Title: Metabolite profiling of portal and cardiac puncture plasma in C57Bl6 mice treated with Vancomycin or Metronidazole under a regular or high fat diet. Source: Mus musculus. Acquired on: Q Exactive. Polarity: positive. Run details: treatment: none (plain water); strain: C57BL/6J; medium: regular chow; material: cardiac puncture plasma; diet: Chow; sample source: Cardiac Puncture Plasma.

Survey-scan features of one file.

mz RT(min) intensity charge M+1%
377.168 1.92 2.7e5 - -
377.323 1.92 2.4e5 - -
183.137 1.92 2.2e5 - -
738.527 1.92 2.0e5 - -
285.130 1.92 2.0e5 - -
293.194 1.92 1.9e5 - -
229.106 1.92 1.9e5 - -
200.200 1.92 1.8e5 - -
494.225 1.92 1.8e5 - -
480.275 1.93 1.9e6 1 32
253.118 1.93 1.1e6 - -
389.151 1.93 6.5e5 - -
198.075 1.93 4.9e5 - -
452.391 1.93 4.4e5 - -
673.280 1.93 4.4e5 1 48
363.308 1.93 4.0e5 - -
152.070 1.93 3.8e5 - -
345.142 1.93 3.3e5 - -
195.137 1.93 3.2e5 - -
175.147 1.93 3.1e5 - -
208.059 1.93 2.7e5 - -
205.106 1.93 2.6e5 - -
462.264 1.93 2.5e5 - -
192.064 1.93 2.4e5 - -
489.206 1.93 2.4e5 - -
115.075 1.93 2.3e5 - -
111.080 1.93 1.9e5 - -
402.085 1.93 2.6e6 1 16
498.285 1.93 2.5e6 1 29
333.142 1.93 2.3e6 1 18
361.137 1.93 7.9e5 1 23
280.173 1.93 7.6e5 - -
755.553 1.93 7.1e5 1 37
700.565 1.93 6.6e5 1 43
193.158 1.93 6.6e5 - -
370.059 1.93 6.3e5 - -
784.659 1.93 5.9e5 1 46
348.272 1.93 5.9e5 - -
438.376 1.93 5.6e5 - -
167.069 1.93 5.2e5 - -
613.260 1.93 3.8e5 - -
306.188 1.93 3.6e5 - -
781.568 1.93 2.9e5 - -
183.077 1.93 2.9e5 - -
466.407 1.93 2.8e5 - -
391.147 1.93 2.7e5 - -
300.287 1.93 2.6e5 - -
543.372 1.93 2.6e5 - -
197.152 1.93 2.5e5 - -
511.346 1.93 2.5e5 - -
734.571 1.93 2.4e5 - -
215.163 1.93 2.4e5 - -
482.402 1.93 2.4e5 - -
783.583 1.93 2.3e5 - -
200.091 1.93 2.2e5 - -
468.386 1.93 2.2e5 - -
363.152 1.93 2.1e5 - -
496.418 1.93 2.1e5 - -
156.101 1.93 2.0e5 - -
150.090 1.93 1.8e5 - -
357.276 1.93 1.8e5 - -
301.116 1.93 2.6e6 1 17
76.272 1.93 1.9e6 - -
244.189 1.93 1.8e6 1 18
226.179 1.93 1.4e6 1 16
76.271 1.93 1.2e6 - -
163.132 1.93 1.2e6 1 10
263.147 1.93 1.1e6 1 14
258.058 1.93 1.0e6 1 14
211.168 1.93 8.4e5 - -
342.064 1.93 8.1e5 - -
181.025 1.93 6.9e5 - -
256.225 1.93 6.7e5 - -
76.384 1.93 6.4e5 - -
424.360 1.93 6.2e5 - -
167.106 1.93 5.8e5 - -
173.116 1.93 5.6e5 - -
279.091 1.93 5.6e5 - -
669.456 1.93 5.4e5 - -
198.051 1.93 5.4e5 - -
154.085 1.93 4.0e5 - -
216.194 1.93 3.5e5 - -
442.056 1.93 3.4e5 - -
76.382 1.93 3.2e5 - -
242.173 1.93 2.9e5 - -
216.158 1.93 2.8e5 - -
295.224 1.93 2.8e5 - -
247.053 1.93 2.6e5 - -
472.225 1.93 2.5e5 - -
171.614 1.93 2.4e5 - -
272.256 1.93 2.4e5 - -
101.059 1.93 2.3e5 - -
198.148 1.93 2.3e5 - -
200.163 1.93 2.3e5 - -
179.142 1.93 2.2e5 - -
359.121 1.93 2.2e5 - -
146.059 1.93 2.2e5 - -
410.323 1.93 2.1e5 - -
247.073 1.93 1.9e5 - -
274.199 1.93 1.9e5 - -
186.148 1.93 1.8e5 - -
246.058 1.94 1.5e6 - -
347.219 1.94 1.0e6 1 21
242.210 1.94 7.8e5 - -
287.194 1.94 6.5e5 - -
212.090 1.94 5.2e5 - -
232.042 1.94 5.1e5 - -
172.169 1.94 3.8e5 - -
251.162 1.94 3.7e5 - -
288.215 1.94 3.6e5 - -
244.225 1.94 3.0e5 - -
212.163 1.94 2.9e5 - -
302.230 1.94 2.8e5 - -
279.230 1.94 2.8e5 - -
172.132 1.94 2.5e5 - -
383.364 1.94 2.2e5 - -
397.380 1.94 2.1e5 - -
204.076 1.94 2.1e5 - -
344.093 1.94 2.1e5 - -
167.019 1.94 2.0e5 - -
219.157 1.94 1.9e5 - -
335.219 1.94 1.9e5 - -
328.318 1.94 1.8e5 - -
71.085 1.94 8.3e5 - -
265.080 1.94 4.8e5 - -
131.106 1.94 2.9e5 - -
132.101 1.94 2.8e5 - -
84.080 1.94 2.7e5 - -
261.131 1.94 2.5e5 - -
112.111 1.94 2.0e5 - -
105.090 1.94 1.8e5 - -
207.158 1.95 2.0e6 - -
269.184 1.95 5.2e5 - -
224.184 1.95 2.7e5 - -
111.020 1.95 2.5e5 - -
170.117 1.95 2.0e5 - -
682.121 1.95 5.3e5 - -
304.297 1.96 4.6e5 - -
130.049 1.96 3.0e5 - -
262.178 1.96 3.8e5 - -
332.328 1.96 3.1e5 - -
683.127 1.97 4.1e5 - -
208.161 1.97 2.2e5 - -
89.059 1.97 2.1e5 - -
286.210 1.97 8.0e5 - -
140.999 1.97 4.7e5 - -
131.117 1.97 2.3e5 - -
113.034 1.97 2.3e5 - -
133.085 1.97 1.9e5 - -
158.026 1.97 1.3e6 - -
83.060 1.97 9.1e5 - -
344.225 1.97 3.5e5 - -
461.855 1.97 2.9e5 - -
87.080 1.97 2.2e5 - -
232.068 1.98 6.3e5 - -
145.060 1.98 4.8e5 - -
140.106 1.98 4.5e5 - -
182.018 1.98 3.5e5 - -
244.062 1.99 9.8e5 - -
463.853 1.99 3.0e5 - -
189.063 1.99 2.7e5 - -
267.080 1.99 1.8e5 - -
274.076 1.99 1.6e6 1 9
300.199 1.99 6.0e5 - -
256.174 1.99 5.2e5 - -
206.065 1.99 4.1e5 - -
250.054 2.00 3.5e5 - -
334.073 2.00 2.3e5 - -
74.096 2.00 2.2e6 - -
283.173 2.00 3.5e5 - -
338.047 2.01 1.3e6 - -
446.051 2.01 8.6e5 - -
709.066 2.01 6.7e5 1 11
342.042 2.01 4.1e5 - -
179.039 2.01 3.9e5 - -
719.052 2.01 2.9e5 - -
503.048 2.01 2.4e5 - -
711.063 2.01 1.2e6 1 13
340.044 2.01 1.1e6 - -
499.054 2.01 6.1e5 - -
448.048 2.01 5.7e5 - -
501.051 2.01 4.9e5 - -
285.045 2.01 4.7e5 - -
177.042 2.01 4.2e5 - -
283.048 2.01 2.9e5 - -
450.045 2.01 2.6e5 - -
713.060 2.02 1.7e6 1 9
717.054 2.02 8.4e5 - -
444.054 2.02 8.1e5 - -
497.057 2.02 5.6e5 - -
393.047 2.02 3.8e5 - -
391.050 2.02 3.6e5 - -
287.042 2.02 2.9e5 - -
231.080 2.02 2.3e5 - -
389.053 2.02 1.8e5 - -
336.050 2.02 6.6e5 - -
102.127 2.02 4.8e5 - -
74.096 2.03 2.4e6 - -
276.128 2.03 3.0e5 - -
460.266 2.03 1.8e5 - -
